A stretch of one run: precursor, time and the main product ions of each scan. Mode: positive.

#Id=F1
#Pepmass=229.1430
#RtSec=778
m/e	intensity
229.1432	100.0
162.9958	12.0
148.0938	6.0
142.9870	4.9
163.9665	4.2
187.9793	4.1
165.9665	3.6
161.0186	3.4
144.9566	2.0
//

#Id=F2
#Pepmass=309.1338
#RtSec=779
m/e	intensity
309.1373	100.0
95.0931	18.1
102.1270	15.7
307.1843	12.0
90.9754	11.6
268.3165	11.1
180.1568	10.7
212.1650	10.7
270.2777	10.7
305.8295	10.2
258.9105	9.3
261.1489	9.3
162.9021	6.9
240.2115	5.6
//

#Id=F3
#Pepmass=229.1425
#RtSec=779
m/e	intensity
229.1427	100.0
163.9648	11.0
226.9763	6.8
184.8861	5.0
181.9783	4.5
172.0855	4.1
211.2153	2.7
214.1360	2.7
//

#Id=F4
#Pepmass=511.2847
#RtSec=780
m/e	intensity
142.9403	100.0
508.5815	47.3
264.2688	32.4
492.4720	17.8
254.2875	16.7
135.9624	12.1
407.2997	12.1
381.3312	11.4
491.8755	11.4
250.2652	11.0
509.4285	11.0
160.9522	10.7
236.2372	10.0
366.7045	10.0
508.2461	10.0
375.1869	9.6
509.5472	9.6
493.4805	8.9
//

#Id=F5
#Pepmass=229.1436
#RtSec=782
m/e	intensity
229.1432	100.0
107.0683	6.9
196.0795	6.6
145.9556	6.1
201.0969	6.1
163.9675	5.4
86.0947	4.9
141.9922	4.9
184.8935	4.7
189.1179	2.9
//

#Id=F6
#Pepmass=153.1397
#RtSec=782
m/e	intensity
153.1407	100.0
125.0834	5.0
//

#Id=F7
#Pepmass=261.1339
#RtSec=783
m/e	intensity
261.1302	100.0
246.1567	10.4
194.8710	9.6
259.2797	9.6
235.8980	8.3
259.1985	7.1
240.8720	6.7
//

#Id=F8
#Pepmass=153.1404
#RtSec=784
m/e	intensity
153.1408	100.0
136.1105	5.8
//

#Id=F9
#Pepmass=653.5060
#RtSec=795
m/e	intensity
653.5056	100.0
651.4980	31.7
308.2595	11.8
637.5100	11.0
346.2542	9.8
276.1803	8.0
615.5220	7.8
650.4678	7.3
177.1638	6.4
280.2671	6.4
573.4211	6.3
195.1366	5.9
338.2678	5.6
155.1079	5.4
200.9885	5.1
208.1421	5.1
235.9364	5.1
251.2459	5.1
//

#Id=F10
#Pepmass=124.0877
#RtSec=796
m/e	intensity
124.0881	100.0
84.0466	2.4
//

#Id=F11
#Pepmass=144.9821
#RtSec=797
m/e	intensity
144.9813	100.0
121.9669	85.3
104.0441	11.8
118.0642	9.6
131.9608	8.8
121.9872	8.1
124.0746	5.1
//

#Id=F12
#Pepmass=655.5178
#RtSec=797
m/e	intensity
653.5108	100.0
655.5210	50.6
346.2446	20.2
638.5132	9.7
637.5211	8.9
652.5070	8.4
223.1341	5.7
413.3040	5.7
358.2540	5.4
214.1750	5.2
273.0394	4.3
322.1783	4.1
159.0951	3.9
97.1008	3.8
251.2327	3.8
282.2411	3.8
308.2586	3.8
651.5884	3.8
//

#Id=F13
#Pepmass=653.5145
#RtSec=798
m/e	intensity
653.5091	100.0
651.4925	14.7
346.2475	6.8
153.1328	4.4
635.5281	4.4
650.4871	3.9
637.5122	3.5
374.2720	3.4
251.2372	3.2
649.5005	3.2
651.5703	3.1
633.5513	3.0
126.9338	2.9
274.1293	2.8
650.4288	2.8
176.0380	2.7
342.2188	2.7
280.2714	2.5
//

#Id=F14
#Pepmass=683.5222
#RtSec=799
m/e	intensity
683.5269	100.0
681.5121	20.3
680.7098	7.6
681.9310	5.5
651.5209	5.2
680.5076	5.1
385.2549	4.6
311.8463	4.2
515.4768	4.1
302.2078	4.0
167.0373	3.7
205.0920	3.6
679.5518	3.6
383.2754	3.5
459.3879	3.4
524.4941	3.4
183.1122	3.2
297.2590	3.2
//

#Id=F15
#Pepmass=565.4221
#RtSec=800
m/e	intensity
565.4291	100.0
283.2668	19.7
282.2844	16.7
330.2545	13.4
299.3022	13.3
310.3118	10.7
265.2527	10.6
258.1639	8.3
563.4399	8.3
563.3845	8.0
173.0917	7.0
259.1453	6.2
562.4594	6.2
191.1081	5.8
331.2560	4.8
562.3689	4.8
264.2238	4.4
529.4968	4.4
//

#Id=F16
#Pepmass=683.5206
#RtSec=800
m/e	intensity
683.5267	100.0
681.5109	19.3
680.4968	7.2
681.4530	6.2
681.6596	5.8
240.2164	5.4
649.4662	5.0
679.5152	4.7
135.1235	4.5
384.2725	4.2
651.4796	4.2
265.1426	3.9
173.1164	3.8
576.3912	3.8
555.4449	3.5
95.0887	3.4
293.2161	3.4
561.4405	3.4
//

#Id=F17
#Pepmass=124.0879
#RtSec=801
m/e	intensity
124.0874	100.0
107.0575	1.6
//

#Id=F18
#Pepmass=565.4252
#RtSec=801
m/e	intensity
565.4254	100.0
258.1609	31.4
173.0952	30.2
310.3120	27.6
330.2563	24.6
265.2553	21.4
283.2700	20.6
563.4601	18.6
282.2819	17.1
562.4974	14.1
95.0842	11.6
140.0469	11.6
311.3191	10.8
247.2349	9.3
562.4448	9.0
330.2223	8.5
529.5128	8.5
129.0956	8.3
//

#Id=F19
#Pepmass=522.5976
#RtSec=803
m/e	intensity
522.5987	100.0
250.2561	7.4
506.4937	6.6
507.4985	5.7
264.2705	4.2
254.2867	4.0
268.2667	3.4
255.2959	3.4
374.8533	3.3
488.4963	3.2
184.0743	3.0
252.2706	3.0
269.2831	2.9
389.7443	2.6
515.1742	2.6
401.1471	2.6
479.5486	2.4
519.5190	2.4
//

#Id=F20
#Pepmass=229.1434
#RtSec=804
m/e	intensity
229.1422	100.0
163.9656	19.1
184.8917	16.0
211.1306	10.8
125.0578	8.2
107.0594	7.7
212.1361	6.4
186.9864	5.9
138.0882	5.2
190.1022	3.1
//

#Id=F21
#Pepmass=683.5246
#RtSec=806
m/e	intensity
683.5238	100.0
681.5341	7.3
680.9708	6.9
680.4880	6.8
681.4088	4.9
217.1618	3.6
345.2463	3.5
118.0810	3.3
165.1326	3.1
629.4470	3.1
125.0645	3.0
177.0158	3.0
267.1358	3.0
395.3961	2.9
678.6266	2.9
264.1332	2.8
341.2151	2.8
222.1622	2.7
//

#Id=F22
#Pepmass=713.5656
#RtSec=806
m/e	intensity
713.5663	100.0
711.5396	18.7
331.2626	11.5
264.1797	8.2
710.5389	8.1
710.2449	7.8
484.8551	6.6
163.1293	6.4
99.0789	5.8
611.6627	5.8
710.7471	5.8
525.3597	5.5
286.8605	5.4
709.6862	5.4
680.5532	5.1
197.1194	4.9
279.2047	4.8
375.2923	4.8
//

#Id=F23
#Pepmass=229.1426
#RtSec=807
m/e	intensity
229.1419	100.0
163.9668	12.7
121.9735	12.4
165.9652	12.0
85.0984	11.0
163.0544	7.9
//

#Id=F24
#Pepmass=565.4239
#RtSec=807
m/e	intensity
565.4222	100.0
282.2808	59.4
310.3106	31.4
562.4477	25.8
258.1594	25.6
330.2529	18.9
177.1652	14.7
563.4599	14.2
547.5098	13.6
534.3718	11.4
142.9353	11.1
243.1339	9.7
307.1853	9.2
309.3312	9.2
327.3385	9.2
236.1704	8.3
525.3005	8.3
279.2351	8.1
//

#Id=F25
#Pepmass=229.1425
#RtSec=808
m/e	intensity
229.1427	100.0
159.9677	7.0
184.8857	6.3
213.1485	6.3
147.0897	6.1
86.0962	5.4
148.0854	5.4
80.9500	5.2
164.9592	5.2
119.9601	5.0
145.9510	5.0
176.1218	5.0
211.1351	5.0
181.9743	4.3
200.0410	4.3
188.9823	3.6
186.9582	2.5
//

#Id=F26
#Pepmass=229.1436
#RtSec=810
m/e	intensity
229.1433	100.0
163.9676	6.5
117.9531	6.0
189.1126	6.0
118.9696	5.8
149.0673	5.8
162.9956	5.6
182.9653	4.6
189.9981	4.1
90.9744	3.9
148.0865	3.4
//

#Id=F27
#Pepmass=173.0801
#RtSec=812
m/e	intensity
173.0826	100.0
130.0625	20.2
88.0762	11.3
151.9415	7.9
147.0789	5.8
133.9325	5.1
//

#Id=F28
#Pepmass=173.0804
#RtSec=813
m/e	intensity
173.0793	100.0
130.0642	21.1
156.1044	11.3
150.1308	9.9
85.0756	7.4
151.9427	7.0
//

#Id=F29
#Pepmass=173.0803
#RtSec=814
m/e	intensity
173.0786	100.0
130.0633	14.0
//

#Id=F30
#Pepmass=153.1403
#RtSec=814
m/e	intensity
153.1405	100.0
112.1040	8.4
//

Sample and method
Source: Mus musculus
Acquired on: maXis
Preparation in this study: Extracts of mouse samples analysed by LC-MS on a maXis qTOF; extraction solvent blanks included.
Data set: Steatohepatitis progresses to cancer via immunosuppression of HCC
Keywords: HCC, NAFLD, NASH
